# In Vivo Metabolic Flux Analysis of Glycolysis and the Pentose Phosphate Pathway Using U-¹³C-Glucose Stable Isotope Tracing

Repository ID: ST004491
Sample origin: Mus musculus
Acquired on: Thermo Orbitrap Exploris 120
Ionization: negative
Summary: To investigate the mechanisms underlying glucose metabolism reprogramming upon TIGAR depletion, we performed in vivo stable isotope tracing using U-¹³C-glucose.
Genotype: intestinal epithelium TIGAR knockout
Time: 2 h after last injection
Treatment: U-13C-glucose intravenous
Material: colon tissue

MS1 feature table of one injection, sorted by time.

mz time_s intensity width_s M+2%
168.989 192 3.3e5 7 -
114.949 192 4.0e5 7 -
87.009 193 9.0e5 3 -
206.950 193 3.1e5 3 40
290.018 193 2.9e5 4 45
345.060 193 2.5e5 2 83
242.927 193 2.1e6 3 62
256.068 193 7.7e5 3 19
249.005 193 3.0e5 4 -
191.020 193 2.8e5 6 -
129.019 193 1.4e6 2 -
346.058 193 1.0e6 2 7
291.016 193 1.0e6 4 5
322.014 193 9.1e5 2 26
266.971 193 4.5e5 4 -
134.047 193 2.9e5 2 -
246.921 193 2.5e5 3 -
160.936 194 6.2e5 2 -
165.034 194 1.3e6 3 5
180.067 194 4.4e5 1 -
134.047 194 3.3e5 2 -
236.971 195 1.6e6 27 -
160.936 195 6.2e5 1 -
163.840 195 3.9e5 2 -
191.984 196 8.0e5 28 -
181.070 196 4.5e5 1 -
114.934 196 5.1e5 27 -
117.929 196 1.1e6 25 -
308.938 196 6.4e5 3 64
357.026 196 5.4e5 4 -
163.040 196 4.9e5 3 -
195.906 196 4.8e5 26 -
322.078 196 3.4e5 4 -
356.029 196 2.5e5 4 -
85.004 197 2.9e5 7 -
134.047 197 3.5e5 6 -
163.840 197 4.1e5 1 -
114.949 197 3.6e5 1 -
116.035 197 2.7e5 3 -
165.837 198 4.5e5 4 -
74.025 198 4.3e5 2 -
168.989 198 3.1e5 2 -
254.034 199 3.0e5 4 -
216.854 199 5.7e5 8 -
163.840 199 5.4e5 2 -
141.017 200 1.2e6 2 -
160.936 200 5.9e5 4 -
159.939 200 4.7e5 7 -
114.949 200 3.6e5 4 -
218.958 200 2.7e5 16 -
411.936 200 2.4e5 8 -
202.029 200 2.8e5 16 -
168.989 200 3.1e5 1 -
118.927 200 2.9e5 4 -
189.882 201 4.9e5 1 -
187.885 202 8.1e5 2 -
135.895 202 5.1e5 1 -
213.926 202 2.5e5 4 -
168.836 202 1.7e6 4 -
211.929 202 8.0e5 4 -
360.071 202 6.9e5 4 -
174.829 202 6.0e5 5 -
144.866 202 3.5e5 1 -
143.895 202 2.4e5 2 -
132.900 202 1.1e6 1 -
294.708 203 1.4e6 2 -
292.712 203 1.2e6 2 -
296.705 203 7.5e5 2 -
293.710 203 6.4e5 2 -
290.716 203 5.2e5 1 -
295.707 203 4.6e5 2 -
234.820 203 3.4e5 2 -
291.713 203 3.3e5 2 -
298.702 203 3.2e5 2 -
234.802 203 1.2e6 5 -
153.869 203 1.2e6 4 -
236.799 203 1.0e6 5 -
231.803 203 7.7e5 5 -
230.801 203 7.6e5 4 -
232.802 203 7.1e5 3 -
233.800 203 6.6e5 4 -
182.856 203 5.2e5 1 -
238.801 203 4.4e5 5 -
258.762 203 2.9e5 1 -
297.703 203 2.6e5 2 -
236.796 203 2.6e5 6 -
130.889 203 2.4e6 1 -
172.830 203 1.5e6 5 -
155.866 203 6.7e5 4 -
277.785 203 3.4e5 2 -
274.786 203 3.1e5 2 -
176.859 204 8.3e5 1 -
276.784 204 3.0e5 2 -
278.784 204 2.9e5 2 -
217.854 204 2.4e5 5 -
146.867 204 1.3e6 9 -
216.854 204 1.0e6 4 -
157.908 204 9.0e5 3 -
228.804 204 6.8e5 4 -
236.804 204 4.6e5 3 -
152.937 204 4.6e5 6 -
108.902 204 3.9e5 5 -
176.826 204 2.4e5 5 -
203.087 205 1.5e6 10 -
234.799 205 5.8e5 5 -
144.870 205 9.8e5 4 -
201.071 205 7.8e5 10 -
233.803 205 3.9e5 4 -
154.934 205 3.5e5 5 -
182.862 205 1.9e6 9 -
194.906 205 1.9e6 4 -
179.860 205 1.8e6 9 -
182.857 205 1.5e6 5 -
176.859 205 1.3e6 9 -
155.911 205 9.7e5 4 -
173.009 205 7.1e5 9 -
99.009 205 5.6e5 4 -
181.857 205 5.4e5 9 -
160.842 205 4.1e5 8 -
235.800 205 3.8e5 4 -
238.796 205 3.3e5 3 -
232.798 205 3.1e5 4 -
148.864 205 4.1e5 4 -
158.939 206 1.9e6 2 -
184.859 206 5.8e5 9 -
226.996 206 9.4e5 9 -
167.021 206 8.6e5 3 -
221.053 206 7.9e5 3 -
215.033 206 4.0e5 4 -
140.976 206 3.0e5 2 -
128.035 206 2.2e6 3 9
217.083 206 1.4e6 3 -
191.020 206 6.1e5 8 -
220.093 206 5.1e5 2 -
350.109 206 3.7e5 8 -
111.009 206 3.1e5 6 -
179.857 207 9.8e5 9 -
163.836 207 5.6e5 2 -
114.949 207 3.6e5 7 -
178.072 207 3.3e5 7 -
134.899 207 2.6e5 4 -
99.926 207 1.6e6 6 -
164.844 207 6.5e5 2 -
162.839 207 6.0e5 5 -
164.834 207 5.9e5 6 -
218.086 207 5.6e5 2 -
239.077 207 4.4e5 6 -
219.090 207 3.6e5 2 -
70.946 207 3.5e5 3 -
255.837 207 3.0e5 1 -
232.925 207 2.6e5 6 -
217.048 207 6.9e5 3 -
134.884 207 5.7e5 7 -
162.847 207 4.4e5 8 -
159.939 207 3.8e5 7 -
181.072 207 2.7e5 6 -
166.984 207 2.4e5 4 -
96.970 208 3.3e5 5 -
219.045 208 2.8e5 3 -
197.958 208 2.7e5 6 -
91.031 208 2.9e5 4 -
110.926 208 2.6e5 5 -
80.965 208 1.3e6 4 -
322.114 209 1.3e6 3 -
91.031 209 3.8e5 1 -
132.900 209 2.3e6 2 -
337.044 209 2.1e6 3 -
394.990 209 6.3e5 4 60
276.932 209 5.7e5 6 -
78.959 209 2.7e5 6 -
252.838 209 2.5e5 8 -
198.954 209 1.0e6 6 -
165.840 210 1.2e6 2 -
163.843 210 1.1e6 2 -
128.035 210 1.0e6 4 -
70.946 210 3.2e5 3 -
275.054 210 8.9e5 6 -
238.913 210 4.7e5 7 -
142.973 210 3.7e5 5 -
258.921 210 3.0e5 4 -
91.031 210 3.6e5 4 -
133.887 210 3.4e5 8 -
284.268 210 2.4e5 12 -
694.001 210 2.4e5 3 -
82.954 210 2.4e5 4 -
174.861 210 2.4e6 4 -
116.929 210 1.8e6 3 -
165.834 210 6.7e5 2 -
142.999 210 4.8e5 8 -
88.040 210 4.4e5 9 -
228.993 210 4.0e5 4 -
277.051 210 3.1e5 6 -
258.837 210 2.9e5 6 -
177.860 211 2.3e6 4 -
182.857 211 1.1e6 3 -
180.856 211 8.5e5 9 -
178.856 211 5.4e5 9 -
163.836 211 5.1e5 6 -
306.077 211 4.0e5 9 -
303.233 211 3.6e5 7 -
